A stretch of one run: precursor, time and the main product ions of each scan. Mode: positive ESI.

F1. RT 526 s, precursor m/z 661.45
strong (>30%): 661.45
medium (5-30%): 489.84 550.01 569.74 398.88 615.75 555.79 571.26 634.75 658.40 618.77 596.79 659.48 635.37 543.88 369.12 539.39 596.74 659.30 624.74 542.33 502.81 596.20 626.37 661.67 573.73 629.74 659.18

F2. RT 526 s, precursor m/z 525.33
strong (>30%): 525.33 429.78 390.86 229.22 361.37 259.88 446.44 477.15 289.16 406.85 360.88 462.89 375.21 341.40 454.86 479.83 433.27 522.58 412.85 509.28 388.87 470.80 342.87 393.86 501.87 338.86 458.78
medium (5-30%): 457.89

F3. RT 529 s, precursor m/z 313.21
strong (>30%): 313.21 258.09 301.91 174.94 264.08 194.91 312.83 263.07 299.91 308.90 163.05 286.89 290.92 299.08 221.88 268.88 276.91 312.94 230.93 246.09 295.23 293.54 295.20 293.71
medium (5-30%): 291.90 310.91 311.22 255.30

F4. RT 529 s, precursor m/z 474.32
strong (>30%): 474.32 471.34 356.82 283.08 428.20 437.60
medium (5-30%): 147.05 411.25 416.22 359.20 435.16 472.32 405.17 431.48 426.22 313.21 349.22 455.23 459.26 109.10 351.12 433.18 437.16 451.16 472.39 331.22 218.93 431.17

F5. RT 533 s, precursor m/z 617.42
strong (>30%): 447.32 529.75 617.44 354.90 468.33 610.49 407.87 517.39 584.41 250.27 592.37 544.83 604.76 413.24 446.97 573.13 384.85 536.81 579.81 448.76 617.34 315.25 615.13 307.68 399.02 609.31 613.59
medium (5-30%): 496.74

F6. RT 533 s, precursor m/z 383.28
strong (>30%): 383.31 349.22 312.88 331.21 383.28 261.05 344.22 161.07 274.88 313.33 325.04 295.18 357.19 299.09 332.26 359.19 368.24 255.16 343.23 333.24 335.24 356.06 239.17 254.91 295.21 320.44 353.87 296.20

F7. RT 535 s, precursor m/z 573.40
strong (>30%): 573.40
medium (5-30%): 506.87 353.16 543.56 570.90 408.51 509.77 527.39 529.05 396.86 470.80 523.99 568.71 515.00 570.20 518.84 528.83 531.09 486.85 332.94 398.81 362.86 508.79 529.74 483.23 524.79 532.18 541.25

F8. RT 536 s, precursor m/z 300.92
strong (>30%): 212.92 269.91 259.97 240.24 276.26 253.05 218.93 301.21 275.52 299.15
medium (5-30%): 186.92 250.59 177.01 270.92 295.96 242.81 194.51 282.89 277.95 221.99 271.44 300.92 200.93 272.14 301.16 136.20 214.93 258.92

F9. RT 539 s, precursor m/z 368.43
strong (>30%): 368.43 247.16 346.79 368.28 236.18 342.74 305.58 325.87 223.15 338.21 366.15 366.85 327.88 348.86 319.98 257.55 278.74 343.91
medium (5-30%): 341.23 365.97 325.92 282.97 342.94 366.26 368.46 308.13 325.32 207.04

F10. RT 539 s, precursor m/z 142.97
strong (>30%): 131.96 103.96 121.97
medium (5-30%): 121.55 105.95

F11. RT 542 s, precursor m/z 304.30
strong (>30%): 304.30 283.91 265.15 240.43 271.64 215.43 221.93 281.60 245.90 250.61
medium (5-30%): 193.91 304.18 202.88 121.71 213.89 218.93 272.93 177.88 286.92 110.72 105.90 232.93 277.02 262.93 177.49 215.57 204.79 173.94

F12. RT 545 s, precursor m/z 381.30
strong (>30%): 381.29 308.25 342.06 381.24 315.23 359.92 296.19 311.38 361.37 272.07 364.85 313.20 251.87 310.07 331.23 340.87 363.88 332.89 379.24 181.95 327.92 370.87 284.13 295.20 191.96 381.19 296.88 343.14

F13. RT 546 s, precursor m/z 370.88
strong (>30%): 368.43 371.16 255.37 371.12 258.89 340.25 343.57 327.68 360.42 347.20 359.89 364.84 307.89 316.05 356.89 309.09 350.92 328.55 234.90 247.57 351.54 369.30 371.24 216.92 345.21
medium (5-30%): 307.08 325.32 349.89

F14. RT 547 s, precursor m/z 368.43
strong (>30%): 368.42 280.03 286.91 239.15 311.61 342.98 186.00 331.39 146.11 304.90 263.45 341.23 342.55 126.53 307.96 225.21 333.30
medium (5-30%): 272.89 140.14 343.88 188.92 358.39 336.72 167.17

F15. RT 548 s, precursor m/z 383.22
strong (>30%): 383.22 381.30
medium (5-30%): 383.30 334.67 358.89 295.14 310.83 303.36 325.57 189.28 302.05 349.57 357.15 279.90 296.88 362.87 324.18 328.80 96.52 267.06 320.66
weak (<5%): 184.97 366.87 373.14 315.90 132.00 252.84 349.25

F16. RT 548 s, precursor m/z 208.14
strong (>30%): 175.96 161.96 175.48 174.91 208.12 178.25 177.44 184.97 193.96 194.91 190.94 192.45 118.95 175.25 156.89 186.62 131.00 175.30 177.40
medium (5-30%): 125.99 179.59 185.76

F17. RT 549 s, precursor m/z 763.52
strong (>30%): 763.52
medium (5-30%): 682.72 437.00 575.73 593.42 231.05 492.75 668.74 689.32 747.73 253.22 763.58 506.36 714.85 763.17 692.73 704.72 508.31 577.76 401.27 637.69 692.87 703.49 469.21 727.13 763.44 688.68 593.23

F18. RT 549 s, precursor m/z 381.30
strong (>30%): 381.30
medium (5-30%): 295.19 341.29 365.37 219.38 359.86 339.58 379.30 336.08 339.02 123.12 323.05 300.39 314.88 378.16 369.25 314.21 313.20 364.28 378.78 161.96 331.23 348.04 322.83 272.59 288.95 299.38 319.93

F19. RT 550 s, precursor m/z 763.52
strong (>30%): 763.51 621.11 543.20 557.09
medium (5-30%): 744.75 761.35 424.90 563.37 671.77 360.87 669.76 612.76 472.97 564.38 602.77 626.18 751.18 509.44 740.27 698.39 763.42 658.09 674.76 254.08 267.06 759.00 640.75 763.61

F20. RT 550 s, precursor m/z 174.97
strong (>30%): 174.97 158.10 175.15 146.96 112.53 150.97 144.00 113.94

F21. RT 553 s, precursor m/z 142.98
strong (>30%): 121.97 131.96 103.96 97.99 128.06 142.60
medium (5-30%): 125.99

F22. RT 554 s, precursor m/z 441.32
strong (>30%): 441.32 439.40 296.88 338.02 369.89
medium (5-30%): 325.92 387.87 240.97 346.23 360.25 381.31 389.46 303.92 354.84 382.30 374.84 420.83 359.25 328.22 331.21 424.81 439.33 441.60 323.22 412.86 441.24
weak (<5%): 216.68

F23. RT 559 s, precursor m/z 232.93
strong (>30%): 214.92 222.15 194.14 231.12 183.69 212.65 203.64 232.93 218.09 188.61 185.46 156.05 158.94 184.90
medium (5-30%): 193.12 207.72 162.06 95.80

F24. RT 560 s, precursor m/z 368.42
strong (>30%): 368.42 302.88 304.37 344.44 253.93 337.87 142.94 272.89
medium (5-30%): 321.96 322.95 329.88 122.06 299.19 201.27 235.08 368.57 163.08 350.87 324.83 368.26 352.84 350.09 349.17 328.64 348.70 329.06 300.87 348.74

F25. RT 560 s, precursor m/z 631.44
strong (>30%): 631.44 157.10 321.08 629.40 605.13 252.02 288.29 551.43 566.77 329.17 328.90 417.81 629.45 494.28 506.84
medium (5-30%): 457.82 472.74 631.58 145.41 524.80 587.11 626.28 480.86 525.19 629.10 631.78 631.11 625.56

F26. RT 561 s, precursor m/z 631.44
strong (>30%): 631.44 158.97 567.78 564.77 389.08 590.27 193.09 629.91 220.93 514.75 378.20 475.80 631.37
medium (5-30%): 385.23 553.73 631.54 629.37 530.82 569.77 592.30 331.21 590.00 463.83 310.42 588.76 515.29 540.17 543.43

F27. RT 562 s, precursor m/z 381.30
strong (>30%): 381.30 296.21 300.89 295.21 311.57 377.17 298.57 309.12 310.91 357.91 359.87 331.23 343.43 323.84 381.37 342.99 278.90 338.36 362.86
medium (5-30%): 316.92 306.91 348.02 171.00 334.77 208.30 336.44

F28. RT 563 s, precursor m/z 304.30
strong (>30%): 304.30 276.91 212.24 173.93 232.13 263.83 199.01 281.92 263.90 188.58 248.94 225.07 254.92 245.89
medium (5-30%): 270.45 223.29 264.95 275.65

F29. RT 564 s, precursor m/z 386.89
strong (>30%): 385.23 384.23 343.84 359.27 384.27 318.81 385.33 385.29 301.89 347.90 385.18 302.83 387.24 306.94 349.18 367.88 372.16
medium (5-30%): 360.91 376.90 312.89 357.04 370.61 382.34

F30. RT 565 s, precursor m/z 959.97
strong (>30%): 959.97 807.64 801.27 738.69 833.68 418.89 797.78 849.78 455.14 704.55 856.60 750.66 866.35 956.63 886.98 729.67 737.66 751.03 569.38
medium (5-30%): 823.04 898.77 906.61 849.70 902.10 682.77 893.57 820.80 875.65

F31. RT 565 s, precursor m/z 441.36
strong (>30%): 441.35 328.99 441.31 404.07 176.99 402.32 421.82 437.18 394.82 438.26 411.00 241.98 266.98 332.89 379.82 322.18 397.28 394.79 441.28 300.88 364.87 341.23 323.24 373.83 197.40 324.22 324.97 339.14

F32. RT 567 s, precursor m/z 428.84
strong (>30%): 226.96 427.31 386.24 383.36 252.87 252.92 389.20 301.22 389.85 311.40
medium (5-30%): 269.93 379.86 147.12 292.58 426.46 426.71 338.88 340.87 409.20 324.32 362.93 182.66 366.95 404.24 368.88 161.02 345.81 385.23

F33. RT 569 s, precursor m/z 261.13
strong (>30%): 261.13 199.63 236.61 198.72 190.71 221.92 235.94 249.12
medium (5-30%): 197.04 259.18 204.02 198.96 258.95 194.91 234.94 171.09 211.88 197.01 248.94 139.01

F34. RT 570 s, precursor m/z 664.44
strong (>30%): 664.44 661.53
medium (5-30%): 234.85 613.79 664.52 664.80 602.75 568.29 597.70 595.39 618.61 546.81 391.25 584.74 661.43 461.82 621.40 661.96 450.82 622.74 630.50 339.29 462.82 662.44 445.72 596.79 646.73 607.39

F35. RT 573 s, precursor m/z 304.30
strong (>30%): 304.30 282.70 212.24 95.93 218.09 263.91 284.91 294.40 185.80 282.95 260.28 238.93 304.17
medium (5-30%): 238.89 217.86 238.61 227.90 171.06 302.22 250.83 251.81 252.00 251.92 254.80 232.89 251.85 265.21
weak (<5%): 158.19

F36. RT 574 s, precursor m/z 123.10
strong (>30%): 123.10 105.95 107.07 102.95

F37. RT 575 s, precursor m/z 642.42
strong (>30%): 642.42
medium (5-30%): 639.41 438.28 566.90 237.10 631.94 133.08 628.24 391.30 613.34 277.20 598.75 640.48 592.84 200.13 543.39 606.89 564.78 640.81 298.95 425.13 535.72 584.77 640.39 533.90 572.98 412.86 551.77

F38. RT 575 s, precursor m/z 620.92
strong (>30%): 620.90 618.42 584.74
medium (5-30%): 350.88 401.83 486.04 617.41 490.81 582.75 310.19 617.45 478.80 445.78 440.75 572.07 612.93 609.91 554.81 380.87 463.14 521.77 526.83 611.77 107.69 438.14 288.92 487.98 567.56

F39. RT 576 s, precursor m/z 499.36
strong (>30%): 499.36
medium (5-30%): 497.38 172.07 437.88 329.14 478.81 496.33 177.11 452.84 410.93 355.11 384.84 397.24 499.41 497.26 422.80 366.88 388.84 443.12 382.84 433.83 388.56 420.83 338.83 419.18 461.23 358.26 428.84

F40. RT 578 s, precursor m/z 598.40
strong (>30%): 598.40 598.78 428.91 355.46 580.80 530.26 595.90 402.61
medium (5-30%): 468.81 547.83 598.62 464.81 534.78 372.22 552.22 370.87 402.84 584.84 516.89 560.76 309.21 312.32 517.90 580.75 553.84 596.60 595.36 596.28

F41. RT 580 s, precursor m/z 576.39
strong (>30%): 576.39 419.78
medium (5-30%): 438.88 288.92 336.85 360.85 438.82 395.87 511.31 521.37 409.38 533.08 506.86 532.79 574.80 496.81 365.89 425.17 332.94 475.22 474.79 350.88 509.78 309.10 455.33 462.86 482.79 574.29

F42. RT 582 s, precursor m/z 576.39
strong (>30%): 576.39
medium (5-30%): 573.39 210.12 302.88 437.18 190.95 329.98 574.70 527.20 174.94 288.92 374.17 506.83 528.81 533.18 574.01 536.79 511.78 517.25 576.27 240.91 362.86 512.80 538.57 573.42 576.49 370.92 426.13

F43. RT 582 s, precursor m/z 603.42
strong (>30%): 603.41 536.79 601.50 135.00 563.36 584.87 518.79 555.81 584.80 107.96 601.55 473.55 601.45
medium (5-30%): 328.95 431.17 450.71 540.76 557.41 396.80 546.18 589.64 590.36 509.95 590.94 373.75 601.75 442.84 588.14

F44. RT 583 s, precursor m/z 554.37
strong (>30%): 554.36 418.84 288.94 489.83 479.92 395.95 444.77 551.63
medium (5-30%): 537.87 478.85 554.47 226.96 462.82 477.82 506.94 552.42 382.83 442.84 483.79 486.86 512.85 512.98 507.27 329.89 554.55 340.25 552.46 551.34

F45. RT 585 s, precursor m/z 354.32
strong (>30%): 331.22 288.93 338.87 303.19 292.18 297.84 114.09 240.92 115.20 311.90 331.30 243.94 354.34 354.38 354.20 287.18 331.88 152.37 349.30 354.41 341.24
medium (5-30%): 265.86

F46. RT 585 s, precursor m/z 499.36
strong (>30%): 226.95 496.33 369.85 495.87 433.83 437.85 386.84 284.29 334.92 265.85 364.92
medium (5-30%): 366.91 397.26 267.11 402.85 370.87 497.20 166.10 436.87 451.20 170.26 379.16 145.83 436.80 478.71 368.89 459.32 499.37

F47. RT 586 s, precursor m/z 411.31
strong (>30%): 411.30 283.07 328.90 371.87 330.45 346.90 371.16 398.17
medium (5-30%): 323.23 363.85 280.90 332.86 382.81 333.94 201.06 352.34 359.25 360.69 403.15 316.70 343.24 368.87 99.85 220.94 238.87 354.88 393.26 409.23

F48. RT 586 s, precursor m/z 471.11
strong (>30%): 471.11 228.11 116.05 471.33 172.12 469.35 385.31 397.15
medium (5-30%): 173.13 272.86 446.86 429.19 469.39 241.99 380.64 332.94 471.25 263.09 116.21

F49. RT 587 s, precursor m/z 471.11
strong (>30%): 471.10 471.33 422.87 423.16 428.18 144.00 194.99 284.02 394.81 172.12 411.17
medium (5-30%): 319.18 414.82 395.16 444.24 248.93 445.35 449.24 398.85 469.15 304.62 469.33 470.75 280.89 360.07 469.36 359.80 360.13

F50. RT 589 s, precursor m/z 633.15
strong (>30%): 633.15
medium (5-30%): 362.93 633.25 588.45 493.70 158.96 545.41 237.74 631.53 474.82 208.93 481.78 599.87 538.82 336.95 380.80 516.79 598.41 633.32 292.93 518.79 531.32 307.99 580.70 631.50 240.92 464.82 557.07

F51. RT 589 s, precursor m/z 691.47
strong (>30%): 341.24 324.23 691.45 651.40 529.06 689.49 592.75 655.91 689.62 331.22 380.17 625.87 674.71 474.29 629.52 288.91 359.25 602.73 691.52 412.62 556.21 395.54 607.51 654.69 374.80 414.75 227.20 574.75

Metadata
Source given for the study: Montastraea annularis
Instrument: maXis
Sample: method: maXis
Title: M annularis microbial community isolates
Tags: proteomics
Accession: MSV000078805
